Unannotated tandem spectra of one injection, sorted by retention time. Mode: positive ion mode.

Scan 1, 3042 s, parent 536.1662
73.048 133
91.058 107
149.045 418
150.044 27
167.056 248
221.085 70
223.064 83
225.043 40
239.095 85
281.051 344
282.052 58
283.031 29
299.062 999
300.062 176
326.966 29
341.018 34
344.976 201
345.976 41
359.028 102
415.037 116
416.038 31

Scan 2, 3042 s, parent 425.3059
57.071 139
67.055 83
69.071 999
81.071 170
83.086 400
95.086 111
107.086 98
109.102 101
119.086 81
123.117 88
125.133 131
173.097 82
189.091 124
255.175 109
264.151 122
265.159 166
283.169 316
379.300 291
389.284 184
407.295 436
408.298 125
425.306 479

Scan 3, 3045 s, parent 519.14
73.048 227
91.058 172
149.045 502
150.044 34
167.056 279
221.085 84
223.064 57
225.043 60
227.023 26
239.095 77
281.051 413
282.051 72
283.031 52
299.062 999
300.062 162
326.966 39
341.018 30
344.976 259
345.977 56
359.028 83
360.029 24
415.037 41

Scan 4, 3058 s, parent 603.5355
55.055 176
67.055 539
69.071 654
71.086 91
79.055 183
81.071 815
83.086 714
93.071 235
95.086 999
97.102 490
107.086 234
109.102 601
111.117 202
121.102 564
123.117 202
135.117 584
148.989 77
149.133 327
173.133 215
201.128 287
247.243 82
265.253 225

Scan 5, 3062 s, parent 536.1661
73.048 132
91.058 96
149.045 393
167.056 243
221.085 74
223.064 76
225.043 39
239.095 90
281.051 328
282.052 52
283.031 33
299.062 999
300.062 158
326.965 22
341.018 35
344.976 206
345.976 42
359.028 115
360.028 24
415.038 116
416.038 35

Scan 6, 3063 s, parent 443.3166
57.071 157
69.071 999
81.071 222
83.086 334
93.071 51
95.086 260
97.102 52
107.086 124
109.102 132
114.071 60
119.086 58
125.133 55
135.117 63
139.039 266
148.993 60
149.133 198
173.096 55
187.076 136
202.799 59
283.170 51
292.022 47
407.297 60

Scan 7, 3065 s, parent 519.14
73.048 195
91.058 205
149.045 495
167.056 232
221.085 71
223.064 55
225.043 59
239.095 87
281.051 415
282.052 60
283.030 44
299.062 999
300.063 158
326.965 30
341.017 26
344.976 282
345.976 59
359.028 91
360.029 23
415.038 39

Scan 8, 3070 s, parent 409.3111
57.071 85
69.071 679
81.071 115
83.086 410
95.086 119
109.102 95
157.101 80
161.132 77
201.128 135
229.159 328
231.175 114
266.167 118
267.174 118
283.170 99
285.185 102
323.128 300
335.127 188
349.143 82
391.191 110
391.299 205
392.304 88
409.311 999

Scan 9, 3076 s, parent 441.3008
69.071 794
81.071 169
83.086 341
93.071 132
95.086 293
107.086 186
109.065 302
109.102 117
121.102 108
145.101 128
147.117 115
149.133 888
163.149 198
173.096 137
191.107 359
219.211 205
227.143 197
231.139 121
245.154 173
315.232 999
316.236 229
391.301 118

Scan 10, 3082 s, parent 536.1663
73.048 139
91.058 121
149.045 430
167.056 232
221.085 82
223.064 90
225.043 42
239.095 80
281.052 413
282.052 69
283.031 30
299.062 999
300.062 184
326.966 28
341.018 47
344.977 225
345.976 41
359.029 101
360.029 25
415.038 121
416.038 39

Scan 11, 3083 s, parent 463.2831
57.044 10
69.071 53
69.958 9
73.006 11
82.118 9
104.107 12
111.145 10
112.025 10
114.071 20
202.795 23
225.018 10
255.869 11
292.032 14
355.224 331
356.227 86
406.965 10
413.477 11
423.461 11
424.255 12
425.432 12
456.289 20
463.283 999

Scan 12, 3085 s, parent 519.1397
73.048 210
91.058 169
149.045 470
167.056 270
221.085 86
223.064 49
225.043 58
239.096 63
281.051 421
282.052 42
283.031 39
299.062 999
300.062 131
326.966 38
344.977 287
345.976 57
359.028 83
415.038 29

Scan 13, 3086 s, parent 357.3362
57.071 907
69.071 942
71.086 907
81.071 898
83.086 860
85.102 560
95.086 945
97.065 363
97.102 999
107.086 444
109.102 625
111.117 345
121.102 762
123.117 367
135.117 917
139.112 418
149.133 791
153.128 357
163.148 521
177.164 377
303.305 368
315.232 355

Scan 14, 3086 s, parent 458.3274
57.071 53
69.071 245
81.071 46
83.086 138
95.086 84
107.086 52
109.065 184
109.102 45
125.133 78
135.117 58
147.117 50
149.133 448
163.148 78
173.097 51
191.107 272
199.149 50
219.211 180
227.144 52
231.138 75
245.154 150
315.232 999
316.236 199

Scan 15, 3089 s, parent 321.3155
55.055 151
57.071 269
67.055 356
69.071 729
71.086 302
81.071 829
83.086 879
85.102 132
93.071 197
95.086 971
97.102 751
107.086 203
109.102 584
111.117 350
121.102 516
123.117 397
135.117 557
149.133 389
157.050 187
163.148 204
303.305 595
321.315 999

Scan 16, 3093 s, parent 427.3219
57.071 121
69.071 999
81.071 169
83.086 320
95.086 177
107.086 121
109.102 96
125.133 92
135.117 92
147.117 100
149.133 115
161.096 99
189.091 158
191.107 126
227.144 104
239.180 89
267.175 125
283.170 90
285.185 141
381.315 113
409.311 491
410.314 94

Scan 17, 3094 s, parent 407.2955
57.071 74
69.071 439
81.071 91
83.086 153
95.086 45
107.086 30
166.048 41
209.133 50
221.133 29
223.148 30
237.128 41
247.148 31
263.144 50
264.150 45
265.159 82
281.154 48
283.169 100
323.237 39
366.168 39
379.264 36
389.284 49
407.296 999

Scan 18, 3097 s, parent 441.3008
69.071 548
81.071 111
83.086 210
93.071 124
95.086 164
107.086 129
109.065 360
109.102 93
121.102 103
125.133 87
135.117 116
147.117 109
149.133 779
163.148 134
173.097 97
191.107 320
199.148 91
219.211 231
231.139 96
245.154 200
315.232 999
316.235 135

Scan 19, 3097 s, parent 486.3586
57.071 37
69.071 223
83.086 129
95.086 77
107.086 52
109.065 156
123.117 40
125.133 73
135.117 49
145.101 41
147.117 44
149.133 387
163.148 66
173.096 54
191.107 307
199.148 35
219.211 165
227.143 47
231.138 78
245.154 144
315.232 999
316.236 153

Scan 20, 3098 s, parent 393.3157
57.071 119
69.071 999
81.071 174
83.086 310
95.086 256
109.102 181
123.117 121
209.133 121
211.148 93
213.128 94
215.143 137
221.133 146
223.148 156
227.143 325
239.143 132
241.159 250
249.164 248
251.180 145
267.175 460
291.211 99
305.226 233
375.305 330

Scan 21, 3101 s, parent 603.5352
55.055 269
67.055 600
69.071 619
79.055 108
81.071 911
83.086 581
93.071 210
95.086 999
97.102 571
107.086 224
109.102 707
111.081 87
111.117 163
119.086 81
121.102 593
123.117 98
135.117 574
149.133 473
173.133 246
201.128 397
202.799 85
265.252 78

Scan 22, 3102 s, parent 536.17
73.048 130
91.058 96
149.045 367
167.056 256
221.085 89
223.064 79
225.043 42
239.095 80
281.051 423
282.052 64
299.062 999
300.062 159
341.017 31
344.976 203
345.977 45
359.028 81
360.028 24
415.037 132
416.038 27

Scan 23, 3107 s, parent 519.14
73.048 205
91.058 162
114.071 25
148.992 26
149.045 467
150.045 20
167.056 262
184.073 52
202.796 21
221.085 50
223.064 63
225.043 53
239.095 51
281.052 419
283.031 27
299.062 999
300.062 133
344.976 227
345.977 26
359.028 93
415.038 21

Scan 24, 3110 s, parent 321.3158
57.071 175
67.055 371
69.071 705
71.086 156
81.071 728
83.086 726
93.071 153
95.086 839
97.102 818
107.086 176
109.102 584
111.117 337
121.102 466
123.117 327
135.117 491
137.133 154
149.133 326
163.148 160
177.164 108
303.305 607
304.308 114
321.315 999

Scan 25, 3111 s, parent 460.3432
69.071 140
81.071 104
83.086 72
89.060 68
93.071 66
95.086 65
107.086 94
121.102 47
135.117 210
149.133 999
150.136 82
177.128 198
205.195 54
207.175 95
248.201 232
249.185 56
266.212 190
315.232 138
316.236 98
353.248 54
355.263 188
425.305 163

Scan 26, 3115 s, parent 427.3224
57.071 119
69.071 999
81.071 314
83.086 343
95.086 193
97.102 104
107.086 139
109.102 148
123.117 105
133.102 117
145.101 129
147.117 133
149.133 106
159.117 114
189.091 188
267.175 158
285.185 181
367.336 185
381.315 171
409.311 520
410.315 117
427.323 134

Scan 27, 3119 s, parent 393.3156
57.071 114
69.071 999
81.071 201
83.086 318
95.086 262
109.102 181
123.117 123
195.117 83
209.133 126
215.143 113
221.133 112
223.148 147
227.143 255
239.143 89
241.159 223
249.164 363
251.180 238
267.175 353
291.212 107
305.227 186
375.305 496
376.308 133

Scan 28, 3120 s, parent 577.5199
55.055 101
57.071 432
67.055 492
69.071 393
71.086 352
81.071 772
83.086 511
85.102 254
93.071 185
95.086 999
97.102 354
109.102 465
114.072 84
121.102 284
123.117 243
135.117 243
148.992 86
149.133 223
202.795 62
292.026 92
456.292 99
577.521 71

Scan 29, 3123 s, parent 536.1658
73.048 109
91.058 118
114.074 22
149.045 405
149.133 22
167.056 214
202.794 20
221.085 86
223.064 91
239.096 86
281.052 383
282.052 51
299.062 999
300.063 143
341.018 44
344.977 192
345.977 61
359.029 96
415.039 115

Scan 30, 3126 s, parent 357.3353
57.071 634
67.055 433
69.071 893
71.086 979
81.071 982
83.086 898
85.102 605
95.086 969
97.065 425
97.102 999
107.086 447
109.102 687
111.081 423
121.102 845
125.096 394
135.117 988
139.112 550
149.133 896
153.128 414
163.148 642
177.164 450
303.305 413

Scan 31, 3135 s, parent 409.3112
69.071 812
81.071 95
83.086 246
173.096 159
191.107 136
201.128 116
239.143 99
265.159 162
267.175 587
268.178 90
283.170 126
284.177 626
285.184 213
323.128 571
324.131 121
335.128 414
336.132 115
349.143 134
391.191 279
391.300 671
392.303 154
409.311 999

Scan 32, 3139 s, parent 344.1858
81.071 28
95.086 32
101.060 35
105.034 28
119.086 625
120.089 34
131.086 247
145.101 90
172.088 54
173.096 237
173.133 999
174.136 92
183.117 31
201.128 612
202.131 66

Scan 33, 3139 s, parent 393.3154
69.071 999
81.071 254
83.086 332
95.086 296
109.102 183
123.117 228
157.101 158
209.133 183
211.148 125
221.133 144
223.148 220
227.143 301
239.143 142
241.159 234
249.164 311
251.180 210
267.175 397
291.211 117
305.227 193
375.305 504
376.308 144
393.317 136

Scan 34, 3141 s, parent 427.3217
57.071 122
67.055 97
69.071 999
81.071 361
83.086 375
95.086 239
97.102 102
107.086 172
109.102 166
121.102 98
123.117 117
135.117 106
145.102 105
147.117 150
173.096 132
191.106 142
267.174 198
285.185 170
381.316 112
391.299 139
409.311 179
427.322 179

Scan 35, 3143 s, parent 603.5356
55.055 228
57.071 126
67.055 549
69.071 711
71.086 98
79.055 141
81.071 758
83.086 719
93.071 252
95.086 999
97.102 531
107.086 237
109.102 530
111.117 176
121.102 535
123.117 214
135.117 579
149.133 308
173.133 96
201.127 128
247.243 107
265.253 175

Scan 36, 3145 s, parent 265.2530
55.055 173
57.071 181
67.055 393
69.071 556
81.071 701
83.086 625
93.071 296
95.086 818
97.065 136
97.102 483
107.086 281
109.102 540
111.117 238
121.102 615
123.117 225
135.117 526
149.133 432
163.148 230
177.164 129
247.149 451
247.242 640
265.253 999

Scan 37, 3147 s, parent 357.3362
57.071 775
69.071 745
71.086 912
81.071 908
83.086 999
85.102 524
95.086 916
97.065 377
97.102 854
107.086 403
109.102 652
111.081 359
111.117 355
121.102 719
135.117 947
139.112 546
149.133 716
153.128 354
163.148 563
177.164 407
315.232 426
316.236 406

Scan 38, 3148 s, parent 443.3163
57.071 163
67.055 94
69.071 999
81.071 175
83.086 478
89.060 100
95.086 151
99.081 175
99.092 105
100.113 85
107.086 123
109.102 155
121.102 86
135.117 86
147.117 98
149.133 144
191.107 87
301.180 83
317.247 210
425.306 441
426.309 119
443.317 86

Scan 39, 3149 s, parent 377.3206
57.071 139
69.071 999
81.071 213
83.086 357
95.086 105
109.102 103
121.102 81
123.117 77
157.102 165
159.117 120
171.117 91
183.117 139
197.133 76
199.149 101
211.149 77
225.164 87
251.180 271
252.188 229
253.196 239
293.227 100
336.158 111
377.321 426

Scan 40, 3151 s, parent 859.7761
67.055 467
69.071 520
71.086 279
81.071 727
83.086 596
85.102 147
93.071 149
95.086 999
97.102 501
107.086 141
109.102 608
111.117 208
121.102 361
123.117 222
135.117 361
137.133 132
149.133 160
247.242 144
265.253 177
313.274 107
577.520 389
603.536 145

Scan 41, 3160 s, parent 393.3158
57.071 128
69.071 999
81.071 164
83.086 361
95.086 223
109.102 150
123.117 135
157.101 191
185.133 320
209.133 133
221.132 116
223.148 176
227.143 157
241.159 135
249.164 484
250.172 183
251.180 291
267.175 297
305.227 230
375.305 585
376.308 127
393.317 288

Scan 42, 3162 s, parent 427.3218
57.071 99
69.071 999
81.071 152
83.086 297
93.070 76
95.086 173
107.086 102
109.102 120
121.102 83
123.117 92
133.101 81
135.117 74
147.117 81
149.133 91
173.096 132
191.107 247
239.179 86
267.175 263
285.185 114
381.315 114
409.312 72
427.322 220

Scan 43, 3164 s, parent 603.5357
55.055 215
57.071 163
67.055 532
69.071 636
71.086 88
79.055 155
81.071 901
83.086 727
93.071 241
95.086 999
97.102 528
107.086 187
109.102 462
111.081 90
111.117 131
121.102 491
123.117 172
135.117 539
149.133 185
201.128 111
247.243 114
265.253 175

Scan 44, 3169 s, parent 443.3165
57.071 172
67.055 71
69.071 975
81.071 253
83.086 347
87.045 224
95.086 232
99.081 222
99.092 205
107.086 165
109.102 134
119.086 134
121.102 129
135.117 122
147.117 137
193.123 75
283.169 114
317.248 437
327.232 165
343.264 75
425.306 999
426.310 203

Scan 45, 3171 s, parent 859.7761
67.055 507
69.071 478
71.086 237
79.055 108
81.071 680
83.086 626
85.102 150
93.070 159
95.086 999
97.102 474
107.086 175
109.102 542
111.117 172
121.102 347
123.117 234
135.117 366
137.133 105
149.133 250
247.242 146
265.253 211
577.519 358
603.535 176

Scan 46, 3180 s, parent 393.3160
57.071 150
69.071 999
81.071 127
83.086 327
95.086 121
109.102 109
131.086 94
155.086 104
157.101 168
185.133 126
195.117 93
197.133 89
209.133 87
227.143 73
249.164 337
250.171 116
251.180 272
267.175 155
269.190 131
375.305 314
376.308 73
393.317 158

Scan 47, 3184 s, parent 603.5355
55.055 214
57.071 137
67.055 587
69.071 670
79.055 120
81.071 823
83.086 611
93.071 312
95.086 999
97.102 562
107.086 219
109.102 637
111.117 164
121.102 540
123.117 193
135.117 575
149.133 288
163.148 118
201.128 122
202.798 65
247.242 104
265.254 170

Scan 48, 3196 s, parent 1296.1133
95.086 46
107.086 22
109.102 22
173.096 367
174.100 21
175.112 198
176.116 38
191.107 999
192.110 92
201.127 41
213.128 70
215.144 113
231.138 44
267.175 52
269.190 37
292.019 29
323.237 41
393.316 405
394.320 143
411.327 392
412.329 127
811.150 22

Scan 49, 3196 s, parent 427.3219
57.071 138
69.071 999
81.071 119
83.086 394
95.086 148
99.081 144
107.086 119
109.102 60
121.102 120
125.133 115
133.101 100
135.117 58
149.133 64
159.117 62
239.180 60
267.174 63
285.185 54
301.253 476
381.315 111
399.327 103
409.311 120
427.321 119

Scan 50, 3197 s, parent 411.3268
57.071 32
69.071 268
81.071 46
83.086 88
95.086 32
109.102 39
123.117 32
173.096 391
174.100 41
175.112 246
191.107 999
192.110 93
201.128 31
213.128 75
215.143 97
231.138 31
267.175 36
269.190 36
323.237 36
393.316 264
394.319 70
411.327 88

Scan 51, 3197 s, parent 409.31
57.071 109
67.055 60
69.071 999
81.071 89
83.086 347
95.086 92
109.102 53
125.133 115
155.086 67
171.117 70
173.096 49
183.117 88
249.164 88
265.159 116
267.175 164
283.170 49
323.128 147
335.128 127
351.268 67
391.191 69
391.300 132
409.311 481

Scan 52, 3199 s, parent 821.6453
69.071 191
83.086 24
95.086 36
109.102 33
135.117 33
173.096 256
175.112 221
187.112 25
191.107 999
192.111 58
201.128 83
202.795 31
213.128 65
215.143 136
231.138 62
323.238 30
393.316 511
394.320 81
411.327 520
412.330 34
456.281 25
811.185 60

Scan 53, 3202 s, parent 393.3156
57.071 135
69.071 999
81.071 111
83.086 307
95.086 138
109.102 115
121.102 74
157.102 156
173.096 163
175.112 238
209.133 90
215.144 73
223.148 99
235.148 84
249.164 337
250.172 143
251.180 273
267.175 192
269.190 115
375.305 422
376.309 100
393.316 441

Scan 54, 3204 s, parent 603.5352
55.055 189
57.071 139
67.055 477
69.071 614
71.086 128
79.055 179
81.071 721
83.086 668
93.071 210
95.086 999
97.102 541
107.086 190
109.102 557
111.117 127
121.102 539
123.117 161
135.117 521
149.133 291
163.148 94
247.243 102
265.253 171
603.534 113

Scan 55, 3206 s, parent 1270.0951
173.096 294
175.112 156
191.107 759
215.143 106
393.316 403
394.319 87
411.327 999
412.330 297
577.521 59
603.536 103
821.646 103
859.777 136
860.780 84
876.803 125
877.808 84
885.792 318
886.794 148
887.796 73
902.817 235
903.818 147
904.816 62
1270.097 71

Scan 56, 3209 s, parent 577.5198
55.055 142
57.071 416
67.055 460
69.071 527
71.086 405
79.055 90
81.071 712
83.086 508
85.102 225
93.071 153
95.086 999
97.102 419
107.086 81
109.102 549
111.117 106
121.101 295
123.117 214
135.117 270
149.133 144
265.253 113
456.286 54
577.521 109

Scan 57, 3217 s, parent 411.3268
57.071 30
69.071 303
81.071 49
83.086 88
95.086 40
109.102 39
123.117 32
173.096 377
174.100 33
175.112 255
191.107 999
192.110 111
201.127 29
213.128 70
215.143 95
231.138 31
267.175 31
269.190 37
323.237 38
393.316 256
394.319 70
411.327 103

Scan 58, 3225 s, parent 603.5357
55.055 214
57.071 130
67.055 495
69.071 693
71.086 132
79.055 148
81.071 779
83.086 608
93.071 206
95.086 999
97.102 584
107.086 184
109.102 514
111.117 164
121.102 516
123.117 184
135.117 515
149.133 247
163.148 78
247.242 88
265.253 139
603.535 77

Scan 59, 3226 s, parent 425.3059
57.071 68
67.055 31
69.071 479
79.055 32
81.071 999
82.074 60
83.086 174
95.086 81
107.086 75
109.102 102
119.086 52
121.102 60
123.117 57
147.117 30
173.096 65
187.112 53
191.107 59
197.133 30
267.174 86
285.185 168
292.030 55
409.311 193

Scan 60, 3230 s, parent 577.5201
55.055 189
57.071 381
67.055 435
69.071 517
71.086 379
81.071 779
83.086 537
85.102 226
93.071 149
95.086 999
96.090 62
97.102 270
107.086 122
109.102 614
111.117 53
121.102 218
123.117 173
135.117 288
149.133 132
292.028 82
456.294 74
577.518 57

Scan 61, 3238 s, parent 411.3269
57.071 91
69.071 680
81.071 138
83.086 230
95.086 89
107.086 58
109.102 101
119.086 57
123.117 56
173.096 405
175.112 237
191.107 999
192.110 87
213.128 90
215.143 123
231.139 55
267.175 75
269.190 75
365.319 57
393.316 354
394.319 103
411.327 205

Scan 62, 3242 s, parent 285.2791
73.005 526
74.089 344
81.071 589
95.086 691
107.086 434
109.102 493
114.070 453
114.091 383
148.993 702
160.977 472
173.097 522
202.795 999

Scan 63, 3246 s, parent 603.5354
55.055 175
57.071 136
67.055 501
69.071 678
71.086 103
79.055 161
81.071 751
83.086 601
93.071 226
95.086 999
97.102 480
107.086 164
109.102 516
111.117 158
121.102 553
123.117 150
135.117 534
149.133 331
163.148 78
247.242 121
265.253 124
603.537 100

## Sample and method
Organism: Aspergillus aculeatus
Instrument: Q Exactive
Title: FAC-MS A terreus
Repository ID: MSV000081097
